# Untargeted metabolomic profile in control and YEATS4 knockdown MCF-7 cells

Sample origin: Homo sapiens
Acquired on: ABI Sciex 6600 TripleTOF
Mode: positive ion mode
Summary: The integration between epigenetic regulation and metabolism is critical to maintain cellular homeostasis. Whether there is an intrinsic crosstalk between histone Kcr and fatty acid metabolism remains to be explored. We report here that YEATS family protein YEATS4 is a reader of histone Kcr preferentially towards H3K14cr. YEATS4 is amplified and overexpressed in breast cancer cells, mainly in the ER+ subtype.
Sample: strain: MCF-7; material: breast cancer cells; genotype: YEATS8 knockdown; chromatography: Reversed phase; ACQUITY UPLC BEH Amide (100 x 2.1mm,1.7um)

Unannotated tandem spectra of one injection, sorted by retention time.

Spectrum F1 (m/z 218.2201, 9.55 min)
strong (>30%): 40.9638 55.9857 84.0812 87.9441 88.0760 98.9755 108.0383 111.0299 112.1165 144.1095

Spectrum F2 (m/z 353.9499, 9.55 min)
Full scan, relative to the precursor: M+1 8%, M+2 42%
strong (>30%): 285.9077 340.9370 341.9265
medium (5-30%): 41.0466 62.9324 71.8895 152.0768 162.0675 312.9255 313.9132

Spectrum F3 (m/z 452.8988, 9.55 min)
strong (>30%): 60.0148 72.0564 73.9186 106.1274 111.8637 119.8972 338.9108 341.9342 356.1220 356.9074

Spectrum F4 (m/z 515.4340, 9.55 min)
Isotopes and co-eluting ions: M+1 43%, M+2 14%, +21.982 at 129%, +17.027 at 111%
strong (>30%): 115.0220 143.0217 330.0692 384.8828
medium (5-30%): 44.0390 63.0116 72.1054 96.0212 101.0556 104.9133

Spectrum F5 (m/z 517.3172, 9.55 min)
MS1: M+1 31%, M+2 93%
strong (>30%): 143.0200 144.0217 517.3170
medium (5-30%): 48.0256 58.0797 108.9620 141.8242 142.8402 159.8495 160.8389

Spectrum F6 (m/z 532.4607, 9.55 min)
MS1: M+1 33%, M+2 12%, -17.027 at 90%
strong (>30%): 143.0217 329.2272
medium (5-30%): 55.0204 89.0070 115.0250 161.0315 338.6780 517.3234
weak (<5%): 50.0737 85.1010

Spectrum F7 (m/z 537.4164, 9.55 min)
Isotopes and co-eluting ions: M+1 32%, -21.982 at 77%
strong (>30%): 537.4095
medium (5-30%): 121.9682 143.0166 281.0618 282.0593 282.2954 416.0521
weak (<5%): 118.0852 119.9634 121.0665

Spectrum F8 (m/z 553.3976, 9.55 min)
strong (>30%): 293.8949 313.1866 375.8680 537.4161
medium (5-30%): 76.0605 100.0058 119.0968 158.8436 181.0571 203.0922

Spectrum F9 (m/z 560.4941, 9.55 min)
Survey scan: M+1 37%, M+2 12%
strong (>30%): 46.0679
medium (5-30%): 65.0662 73.0272 96.8673 143.0284 151.9208 166.8179 175.9071 193.1724 272.7181

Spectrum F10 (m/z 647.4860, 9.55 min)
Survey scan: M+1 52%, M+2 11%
strong (>30%): 647.4884
medium (5-30%): 527.2767
weak (<5%): 150.9575 216.1000 261.1873 302.8964 331.7540 351.3010 352.1523 355.2367

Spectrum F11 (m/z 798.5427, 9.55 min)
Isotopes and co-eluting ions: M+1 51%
strong (>30%): 136.0728 647.4813
medium (5-30%): 79.0842 92.1082 108.8564 125.8682 126.1664 131.0301 160.2086 169.9070

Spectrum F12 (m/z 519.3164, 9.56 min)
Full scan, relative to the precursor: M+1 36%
strong (>30%): 519.3199
medium (5-30%): 97.0320 156.0855 172.0533 177.0759 177.9728 202.1160 225.8324 246.0571 246.8977

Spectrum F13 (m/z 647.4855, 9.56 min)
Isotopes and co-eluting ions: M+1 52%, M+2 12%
strong (>30%): 647.4813
weak (<5%): 56.0678 62.9402 64.0252 70.0615 78.0416 129.1515 132.1069 441.3090 519.3007

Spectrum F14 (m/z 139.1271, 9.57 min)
strong (>30%): 56.9670 57.0700 67.0688 83.0651 93.0496 96.0683 121.0389 123.0947 124.1056 139.1311

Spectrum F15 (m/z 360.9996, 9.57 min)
strong (>30%): 125.0970 131.9554 136.8611 144.0676 144.9918 149.0953 151.1772 288.1202 292.0817 344.3874

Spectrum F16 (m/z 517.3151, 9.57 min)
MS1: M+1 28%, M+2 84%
strong (>30%): 517.3149
medium (5-30%): 144.0237 155.0394 161.1674 171.9689 179.1356 179.8511 187.9735 191.7962 415.7033

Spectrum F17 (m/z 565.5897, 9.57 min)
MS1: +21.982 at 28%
strong (>30%): 187.0017 218.1609 289.8810 299.3220 309.3441 310.3336 320.7635 493.0511 517.3309 548.3605

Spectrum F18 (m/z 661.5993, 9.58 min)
strong (>30%): 661.5984
medium (5-30%): 176.1405 185.8484 186.8480 197.9583 202.9845 204.7624 244.0314 256.9399 410.0350

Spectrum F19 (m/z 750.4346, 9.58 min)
strong (>30%): 63.0954 116.1509 248.2869 275.1237 289.2640 444.1872 480.2997 514.4102 630.8124 709.4069

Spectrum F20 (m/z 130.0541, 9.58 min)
strong (>30%): 84.0826
medium (5-30%): 41.0386 42.0012 43.0173 54.0357 55.0195 56.0511 57.0710 67.0538 70.0675

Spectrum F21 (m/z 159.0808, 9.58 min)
strong (>30%): 42.0331 43.0201 46.0289 47.9079 52.9431 55.0549 55.9964 57.0466 70.0640 98.9771

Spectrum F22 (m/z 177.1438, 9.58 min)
strong (>30%): 134.0966
medium (5-30%): 41.9657 44.9117 50.8977 56.0490 63.9174 70.0687 71.0710 91.0594 121.0915

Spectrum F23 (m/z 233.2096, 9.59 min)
strong (>30%): 43.0579 55.0716 59.0358 70.0711 74.9847 84.8926 85.0273 132.0814 134.1015 151.8623

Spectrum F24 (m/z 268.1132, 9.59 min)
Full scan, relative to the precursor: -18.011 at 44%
strong (>30%): 136.0648 223.9845
medium (5-30%): 59.0520 73.0297 196.9689 250.9959 251.9966
weak (<5%): 118.0549 119.0373 123.1540

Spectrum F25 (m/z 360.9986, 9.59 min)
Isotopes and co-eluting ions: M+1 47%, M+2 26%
strong (>30%): 68.9404 69.8830 73.8886 109.0664 112.0855 178.0519 188.0910 212.0169 232.9440 262.2929

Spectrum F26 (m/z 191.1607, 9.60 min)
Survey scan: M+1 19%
strong (>30%): 108.9051 148.1137
medium (5-30%): 59.0499 78.9882 132.0847 133.0961 149.9305 174.1413 191.1604
weak (<5%): 94.0391

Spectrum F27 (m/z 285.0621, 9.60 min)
strong (>30%): 115.0856 117.8581 121.0746 121.9017 169.0548 223.9909 242.9460 253.0799 267.1037 268.1060

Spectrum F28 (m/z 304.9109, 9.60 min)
strong (>30%): 95.0613 109.0283 112.0885 124.0822 140.0277 150.0631 152.0771 184.0805 199.0890 244.1171

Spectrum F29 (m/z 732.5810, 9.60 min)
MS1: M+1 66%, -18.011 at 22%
strong (>30%): 109.9621 182.8869 184.0786 186.8000 258.1895 429.2886 499.5698 555.3895 616.7833 696.7746

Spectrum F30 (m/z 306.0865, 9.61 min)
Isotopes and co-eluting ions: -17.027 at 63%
strong (>30%): 60.0738 76.0435 84.0466 110.0904 112.0394 116.0071 130.0542 218.0074 243.0643 279.8716

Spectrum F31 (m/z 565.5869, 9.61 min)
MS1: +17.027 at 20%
strong (>30%): 197.1189 227.2692 281.3099 282.2914 299.3099 309.3442 327.3564 329.0827 345.0476 565.5939

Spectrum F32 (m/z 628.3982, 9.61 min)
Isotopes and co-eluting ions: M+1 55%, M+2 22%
strong (>30%): 86.0177 146.0531 336.3010 495.9483 565.4869 628.4042
medium (5-30%): 142.8607 144.1841 158.1699 158.8529

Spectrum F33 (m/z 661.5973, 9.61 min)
strong (>30%): 661.5950
medium (5-30%): 210.9277 238.0619 246.0070 246.2076 316.2465 336.6877 433.0853 435.6628 589.5286

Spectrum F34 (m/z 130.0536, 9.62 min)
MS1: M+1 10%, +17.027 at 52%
strong (>30%): 56.0501 84.0827
medium (5-30%): 41.0386 42.0568 43.0183 44.0504 57.0711 58.0285 70.0653 103.0564

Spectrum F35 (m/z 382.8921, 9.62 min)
strong (>30%): 58.0242 60.9111 83.0883 126.9779 134.8612 157.8291 182.0860 183.0848 207.0839 304.9187

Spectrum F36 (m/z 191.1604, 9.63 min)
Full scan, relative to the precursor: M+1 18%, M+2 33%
strong (>30%): 108.9081 148.1156
medium (5-30%): 59.0521 132.0832
weak (<5%): 40.9945 120.0855 133.0897 134.1001 149.9410 191.1586

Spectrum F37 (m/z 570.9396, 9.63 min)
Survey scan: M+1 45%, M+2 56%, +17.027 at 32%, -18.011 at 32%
strong (>30%): 46.0023 61.9664 75.8917 117.9024 148.0113 148.8640 150.8044 162.2094 305.8519 529.9280

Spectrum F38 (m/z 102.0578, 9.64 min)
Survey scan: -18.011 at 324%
strong (>30%): 41.0377 42.0349 43.0220 44.0531 50.0799 52.9125 56.0522 57.0721 58.0724 60.0477

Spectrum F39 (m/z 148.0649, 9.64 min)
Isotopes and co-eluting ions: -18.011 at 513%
strong (>30%): 56.0511 84.0467
medium (5-30%): 41.0404 85.0870 106.9095 132.0831
weak (<5%): 50.0202 57.0520 64.9282 102.0572

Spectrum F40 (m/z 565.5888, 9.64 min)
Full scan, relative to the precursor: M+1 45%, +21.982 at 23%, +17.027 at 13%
strong (>30%): 84.0492 198.0060 262.9081 282.3010 299.3199 300.2031 309.3445 327.3491 356.0356 437.1017

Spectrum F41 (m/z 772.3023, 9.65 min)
strong (>30%): 100.9345 168.8832 207.0394 221.0979 287.2910 295.1162 327.3491 369.1263 398.3358 419.1897

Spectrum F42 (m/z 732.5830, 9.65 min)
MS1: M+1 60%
strong (>30%): 44.9202 49.0037 136.9846 184.0750 206.0800 229.0930 255.0469 265.7047 284.3069 732.5922

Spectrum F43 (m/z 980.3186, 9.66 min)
strong (>30%): 429.1114 503.1102 980.3048
medium (5-30%): 132.0799 135.9372 155.0728 169.1262 184.0807 221.0916 355.0816

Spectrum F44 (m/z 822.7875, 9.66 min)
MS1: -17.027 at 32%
strong (>30%): 46.0652 170.1822 207.9785 272.9021 320.8742 350.7646 420.7127 421.2923 426.9941 549.5031

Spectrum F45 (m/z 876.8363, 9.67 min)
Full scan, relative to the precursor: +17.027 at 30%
strong (>30%): 81.8718 84.1110 133.0798 137.1127 188.9420 233.1865 288.7981 577.5413 603.5811 876.8481

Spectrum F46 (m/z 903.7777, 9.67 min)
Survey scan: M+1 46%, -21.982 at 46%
strong (>30%): 153.0648 218.8818 346.1841 451.4169 465.1414 533.3752 556.0718 603.5707 604.5758 849.6996

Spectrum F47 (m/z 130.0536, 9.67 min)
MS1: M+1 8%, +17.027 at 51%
strong (>30%): 41.0404 56.0521 57.0731 84.0479 107.1115 107.8633 112.1227 114.0176
medium (5-30%): 40.9037 41.9129

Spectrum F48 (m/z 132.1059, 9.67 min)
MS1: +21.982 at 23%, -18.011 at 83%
strong (>30%): 41.0395 43.0551 44.0522 62.9292 68.0530 69.0700 86.0985
medium (5-30%): 45.0323 58.0680 93.0957

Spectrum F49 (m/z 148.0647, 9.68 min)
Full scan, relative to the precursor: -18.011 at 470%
strong (>30%): 84.0453
medium (5-30%): 41.0404 56.0511 64.9304 85.0480 106.9079
weak (<5%): 57.0562 68.0599 74.0167 86.0633

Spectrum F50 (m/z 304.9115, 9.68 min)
strong (>30%): 91.0580 110.0726 115.0901 150.0630 156.0806 184.0805 199.1009 235.0874 243.1322 270.0955

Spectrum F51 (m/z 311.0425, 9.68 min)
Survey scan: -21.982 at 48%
strong (>30%): 128.0776 223.9866 250.9960
medium (5-30%): 78.0182 100.0792 111.0849 114.0251 123.0854 181.0726 255.1521

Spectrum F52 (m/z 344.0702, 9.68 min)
strong (>30%): 98.9869
medium (5-30%): 89.0629 133.0831 175.0028 309.2082 327.0894
weak (<5%): 110.0505 111.0642 127.0411 130.0621

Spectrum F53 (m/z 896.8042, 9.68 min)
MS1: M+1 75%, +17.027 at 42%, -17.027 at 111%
strong (>30%): 98.9883 167.8363 212.0845 218.1879 223.8352 230.7741 534.5280 541.2979 599.5413 689.1239

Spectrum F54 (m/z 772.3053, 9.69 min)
strong (>30%): 84.9599 152.9710 207.1443 221.0914 223.7469 224.1465 224.2559 226.0991 295.1136 369.1287

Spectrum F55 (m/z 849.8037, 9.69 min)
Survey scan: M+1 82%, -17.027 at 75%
strong (>30%): 46.0652 65.0811 109.9341 123.9632 273.8153 373.1031 418.2834 419.8571 420.4995 575.5302

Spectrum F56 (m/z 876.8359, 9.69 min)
strong (>30%): 575.5201 577.5380 603.5673 780.9777 876.8317
medium (5-30%): 86.0163 86.9613 133.8722 239.1733 257.8125

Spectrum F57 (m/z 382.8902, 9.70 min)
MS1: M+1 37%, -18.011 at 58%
strong (>30%): 98.9898 114.0401 163.8026 189.2435 245.0446 246.7658 272.9997 339.0798 364.8748 372.4492

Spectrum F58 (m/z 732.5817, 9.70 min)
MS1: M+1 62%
strong (>30%): 73.0430 76.0398 152.9293 160.9213 184.0901 187.8541 190.0467 195.2331 207.1383 468.1835

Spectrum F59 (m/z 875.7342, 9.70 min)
strong (>30%): 121.9467 143.1060 144.8497 186.1552 243.7462 245.0710 365.0279 472.4046 579.5561 604.5483

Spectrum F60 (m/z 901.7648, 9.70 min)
strong (>30%): 174.9526 182.0497 183.0961 184.1854 294.9373 384.6852 602.5630 604.5656 783.2691 884.7898

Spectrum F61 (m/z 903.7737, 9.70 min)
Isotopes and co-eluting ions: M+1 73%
strong (>30%): 167.1525 182.8736 291.7336 546.7525 603.5535 604.5794 703.7774 857.7398 886.8644 901.7589

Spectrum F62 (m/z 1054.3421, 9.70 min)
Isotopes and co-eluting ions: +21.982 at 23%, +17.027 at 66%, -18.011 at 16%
strong (>30%): 281.0672 355.0945 548.8972 612.2855 1054.3472
medium (5-30%): 201.1327 218.2295 236.0258 238.8214 239.8911

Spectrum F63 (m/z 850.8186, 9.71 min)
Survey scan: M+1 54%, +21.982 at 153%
strong (>30%): 56.0500 194.9308 516.5032 534.3069 542.1613 551.5341 577.5479 752.8130 832.8240 850.8303

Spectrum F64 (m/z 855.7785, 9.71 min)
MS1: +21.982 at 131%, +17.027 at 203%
strong (>30%): 855.7772
medium (5-30%): 157.1146 181.8866 186.9498 197.2293 231.9070 278.0288 286.8977 289.7805 819.7474

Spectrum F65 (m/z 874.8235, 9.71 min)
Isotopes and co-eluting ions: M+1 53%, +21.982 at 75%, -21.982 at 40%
strong (>30%): 230.8851 371.1916 575.5367 577.5512 601.5420 603.5705 655.5212 838.7762 838.9308 855.7648

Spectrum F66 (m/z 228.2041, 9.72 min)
strong (>30%): 57.0699 74.9068 95.0873 105.0791 107.0591 122.1081 133.0684 136.0648 139.0730 212.2072

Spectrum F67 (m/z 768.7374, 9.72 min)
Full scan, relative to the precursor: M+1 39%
strong (>30%): 122.9887 143.1665 156.8434 170.9604 176.1237 338.8701 495.4943 523.4991 560.7609 732.7927

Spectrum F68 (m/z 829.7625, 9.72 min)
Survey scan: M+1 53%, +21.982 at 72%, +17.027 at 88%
strong (>30%): 68.9346 167.1597 174.9172 178.0388 184.9070 206.1362 212.1765 223.0725 329.8044 775.7274

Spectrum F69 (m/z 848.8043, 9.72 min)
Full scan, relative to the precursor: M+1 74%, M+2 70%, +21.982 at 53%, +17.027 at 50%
strong (>30%): 219.8684 286.3409 319.2826 549.5259 551.5341 575.5400 577.5344 603.5463 768.7406 848.8146

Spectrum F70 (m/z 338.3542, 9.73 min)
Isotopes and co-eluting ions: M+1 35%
strong (>30%): 47.0577 81.0727 83.0830 88.0762 101.0615 105.1367 111.0998 121.0730 154.0924 155.0971

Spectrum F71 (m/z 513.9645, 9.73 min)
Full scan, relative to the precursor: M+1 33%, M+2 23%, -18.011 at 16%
strong (>30%): 406.8852 424.8913
medium (5-30%): 99.8768 157.9243 183.0922 288.8722 314.3399 346.0350 347.2805 364.9366

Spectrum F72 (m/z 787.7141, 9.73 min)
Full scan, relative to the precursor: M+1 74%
strong (>30%): 44.0354 57.0710 117.9969 143.1850 176.1462 224.7655 271.2053 279.9843 405.8851 408.3521

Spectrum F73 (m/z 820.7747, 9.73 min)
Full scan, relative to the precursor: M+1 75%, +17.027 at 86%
strong (>30%): 77.9239 88.8932 133.1382 173.9929 192.1896 213.8174 240.1044 547.4920 549.5063 787.7001

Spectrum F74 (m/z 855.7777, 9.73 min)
strong (>30%): 48.9721 73.9260 152.9205 179.8586 197.0261 208.9200 226.9663 253.9144 273.7618 294.9928

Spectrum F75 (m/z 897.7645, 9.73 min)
strong (>30%): 143.8535 262.8987 600.5121 855.7651 897.7540
medium (5-30%): 70.8982 90.1270 97.0488 100.8581 175.0046

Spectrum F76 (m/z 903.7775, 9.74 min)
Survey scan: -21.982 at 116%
strong (>30%): 603.5569 604.5655 903.7814
medium (5-30%): 78.0604 203.0907 367.8364 551.9998 605.6855 606.5540 778.7837

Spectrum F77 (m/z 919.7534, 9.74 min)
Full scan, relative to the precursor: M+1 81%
strong (>30%): 919.7498
medium (5-30%): 53.8932 206.8673 364.1262 572.8697 604.4341 604.5516 708.5912 865.7721 883.8201

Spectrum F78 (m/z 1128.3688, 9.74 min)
strong (>30%): 278.1555 389.3076 423.0653 429.1254 621.8683 752.3853 877.9180 920.9650 1072.1271 1072.8265

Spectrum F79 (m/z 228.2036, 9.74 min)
strong (>30%): 44.9635 57.0700 78.8871 91.0178 95.9416 127.9376 154.0802 157.1428 183.0732 206.9017

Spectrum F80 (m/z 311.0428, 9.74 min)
strong (>30%): 57.0710 223.9887 265.2121
medium (5-30%): 78.9932 99.0848 107.8881 127.0902 128.0457 132.0200 139.0648

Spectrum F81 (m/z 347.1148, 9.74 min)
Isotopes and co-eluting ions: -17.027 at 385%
strong (>30%): 40.9963 83.0549 84.0917 85.9290 97.0432 98.9883 119.0542 152.0754 161.1959 311.1363

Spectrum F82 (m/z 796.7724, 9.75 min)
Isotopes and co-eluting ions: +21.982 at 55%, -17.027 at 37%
strong (>30%): 72.0638 93.0496 103.8983 146.1907 151.8917 163.8080 509.4815 523.4960 755.5806 778.7837

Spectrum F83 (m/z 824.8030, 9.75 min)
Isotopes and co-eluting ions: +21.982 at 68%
strong (>30%): 83.0715 128.9203 175.9373 181.1028 265.8991 275.2660 453.1953 537.5084 551.5277 824.8052

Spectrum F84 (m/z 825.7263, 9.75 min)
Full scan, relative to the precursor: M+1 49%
strong (>30%): 88.9634 93.0672 129.0672 154.0418 200.1871 227.0171 234.9345 246.9490 551.5178 825.7379

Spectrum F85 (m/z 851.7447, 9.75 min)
strong (>30%): 44.0214 101.1081 145.0273 155.0726 158.8865 170.1309 182.0175 194.9367 205.2353 851.7573

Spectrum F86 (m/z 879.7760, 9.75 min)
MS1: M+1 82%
strong (>30%): 879.7762
medium (5-30%): 153.1152 168.0567 176.1499 286.8669 577.5515 578.5482 580.5680 606.5886 851.7491

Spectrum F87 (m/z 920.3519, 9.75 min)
strong (>30%): 50.9127 221.1018 289.0657 352.3483 369.1367 493.1822 632.8578 920.3509
medium (5-30%): 229.7974 233.0363

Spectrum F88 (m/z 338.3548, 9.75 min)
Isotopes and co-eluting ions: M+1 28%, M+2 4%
strong (>30%): 83.0907 93.0685 97.0972 100.0778 113.0159 154.0959 201.7890 202.9825 258.8628 298.8165

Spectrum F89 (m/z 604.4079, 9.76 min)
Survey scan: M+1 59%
strong (>30%): 49.9427 163.0731 181.8090 207.1160 214.7988 229.9018 243.1848 246.1039 263.1768 266.3072

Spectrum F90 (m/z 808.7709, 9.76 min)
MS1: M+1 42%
strong (>30%): 204.2218 208.7798 210.2078 213.1070 535.5131 537.5020 549.5031 563.5435 772.7675 808.7717

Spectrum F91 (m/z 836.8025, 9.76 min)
strong (>30%): 171.1259 173.9113 174.8002 188.9246 537.5150 549.5064 551.5475 563.5367 565.5403 836.7996

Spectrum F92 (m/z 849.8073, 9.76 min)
strong (>30%): 170.0631 170.8466 181.1331 183.0219 269.3224 365.2642 417.2033 575.5302 576.5488 578.5685

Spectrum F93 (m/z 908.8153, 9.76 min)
strong (>30%): 908.8246
medium (5-30%): 175.1460 180.8344 183.0390 199.9346 429.0934 431.1045 517.4172 890.8112 890.9203

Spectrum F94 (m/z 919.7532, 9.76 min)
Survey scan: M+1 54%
strong (>30%): 157.8112 167.8910 171.1737 174.8690 295.1208 322.9596 440.2213 579.7692 884.8315 908.8331

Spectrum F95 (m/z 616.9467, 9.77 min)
strong (>30%): 142.8353 151.0561 159.8088 170.1380 234.1615 277.8271 337.0690 509.8616 527.8711 542.3539

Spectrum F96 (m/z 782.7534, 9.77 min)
strong (>30%): 218.9939 220.1642 220.7589 221.1475 509.4682 523.4793 664.3223 731.4421 766.8979 782.7489

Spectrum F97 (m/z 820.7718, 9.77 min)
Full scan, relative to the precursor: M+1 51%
strong (>30%): 120.0113 161.8852 339.6618 359.4318 549.5156 575.5428 577.5304 680.2826 685.1812 766.8162

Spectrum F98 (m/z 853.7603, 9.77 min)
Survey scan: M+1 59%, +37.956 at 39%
strong (>30%): 853.7590
medium (5-30%): 57.9855 73.0525 167.2086 214.9324 235.1583 284.8065 412.4427 548.8635 571.3160

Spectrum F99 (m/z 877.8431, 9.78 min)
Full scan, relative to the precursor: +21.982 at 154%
strong (>30%): 253.7395 320.9494 550.8077 576.5480 577.5439 578.5441 579.5688 603.5596 604.5785 609.3913

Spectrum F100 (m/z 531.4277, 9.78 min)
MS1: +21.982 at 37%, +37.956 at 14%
strong (>30%): 105.0026 345.2168
medium (5-30%): 47.9371 57.0699 71.0887 73.0273 87.9324 97.1082 123.0119 206.8226

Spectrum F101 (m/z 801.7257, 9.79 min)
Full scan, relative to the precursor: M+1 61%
strong (>30%): 46.0279 53.0259 146.1310 264.1668 304.1208 445.7698 484.6795 649.7726 698.5627 734.0861

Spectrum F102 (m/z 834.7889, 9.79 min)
strong (>30%): 61.0470 155.0882 278.1176 286.9688 325.8092 327.6840 355.0834 549.5057 563.5327 834.7792

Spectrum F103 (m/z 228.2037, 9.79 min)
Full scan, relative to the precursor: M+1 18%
strong (>30%): 55.0528 67.0549 79.0556 81.0688 95.0900 109.1046
medium (5-30%): 54.9517 57.0710 69.0723 83.0894

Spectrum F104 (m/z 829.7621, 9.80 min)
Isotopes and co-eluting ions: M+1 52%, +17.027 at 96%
strong (>30%): 829.7607
medium (5-30%): 151.0303 173.8205 266.9451 320.7080 355.1288 398.3268 424.6855 627.8649 668.3716

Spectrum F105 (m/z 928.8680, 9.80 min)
strong (>30%): 190.0349 216.0012 224.2285 270.8443 314.1529 338.8959 405.3019 442.5004 581.1470 928.8802

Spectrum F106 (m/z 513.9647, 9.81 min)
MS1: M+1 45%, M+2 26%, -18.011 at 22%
strong (>30%): 406.8850 424.8912
medium (5-30%): 175.8590 215.1696 253.9099 278.7112 435.7682 458.3677
weak (<5%): 180.0132 185.8925

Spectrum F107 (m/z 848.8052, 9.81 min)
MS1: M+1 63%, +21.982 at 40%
strong (>30%): 549.5062 561.5167 575.5367 577.5377 848.8106
medium (5-30%): 51.0221 64.8941 237.2255 252.1773 264.8093

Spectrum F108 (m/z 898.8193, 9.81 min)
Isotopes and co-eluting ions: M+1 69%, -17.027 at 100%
strong (>30%): 599.5342 601.5558 603.5498 881.7779
medium (5-30%): 262.9807 275.1633 321.7206 439.3016 483.3783 551.5209

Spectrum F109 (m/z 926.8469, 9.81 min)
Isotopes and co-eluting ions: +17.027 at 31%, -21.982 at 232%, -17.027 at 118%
strong (>30%): 90.9735 175.2036 265.7226 411.8240 499.8051 507.4722 522.8691 599.5480 636.8236 653.6120

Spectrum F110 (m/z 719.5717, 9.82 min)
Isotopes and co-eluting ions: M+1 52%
strong (>30%): 51.9812 102.0557 106.8789 108.8479 168.1715 184.2312 191.2420 205.2192 241.1924 263.1449

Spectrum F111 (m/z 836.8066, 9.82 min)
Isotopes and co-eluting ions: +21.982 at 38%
strong (>30%): 251.0873 275.0632 284.8188 527.9365 537.5053 549.4999 563.5101 565.5504 577.5380 591.5640

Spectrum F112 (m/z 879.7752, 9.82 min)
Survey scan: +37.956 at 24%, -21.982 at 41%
strong (>30%): 879.7764
medium (5-30%): 50.0261 85.0714 167.8382 214.7515 577.5347 578.5348 580.5648 605.5750 606.5853

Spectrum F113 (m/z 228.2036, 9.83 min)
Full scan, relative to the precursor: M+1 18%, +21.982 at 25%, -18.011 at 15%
strong (>30%): 67.0561 81.0752 83.0869 95.0887 127.9599
medium (5-30%): 48.9800 55.0560 57.0838 61.0142 70.0381

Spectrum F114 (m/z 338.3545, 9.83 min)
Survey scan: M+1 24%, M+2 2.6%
strong (>30%): 69.0712 71.0864 83.0895 97.1028 114.0942
medium (5-30%): 55.0550 57.0710 93.0726 95.0846 135.1206

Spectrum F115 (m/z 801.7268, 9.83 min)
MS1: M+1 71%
strong (>30%): 241.1182 675.8190 705.9377 801.7250
medium (5-30%): 164.8457 174.0430 182.2129 186.8058 189.1391 195.1114

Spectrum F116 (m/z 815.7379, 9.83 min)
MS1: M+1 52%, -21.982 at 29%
strong (>30%): 55.9796 394.3624 554.1019 772.2559 815.7451
medium (5-30%): 202.9225 209.8982 224.2307 230.7507 233.0728

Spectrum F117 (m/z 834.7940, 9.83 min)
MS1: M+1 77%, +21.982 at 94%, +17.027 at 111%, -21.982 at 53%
strong (>30%): 96.9422 167.8273 182.8679 205.9971 357.0756 450.5485 563.5402 577.5414 647.5222 796.6555

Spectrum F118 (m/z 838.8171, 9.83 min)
strong (>30%): 203.0186 212.8220 228.8355 230.1853 377.9234 565.5604 586.7338 603.5432 631.3740 838.8133
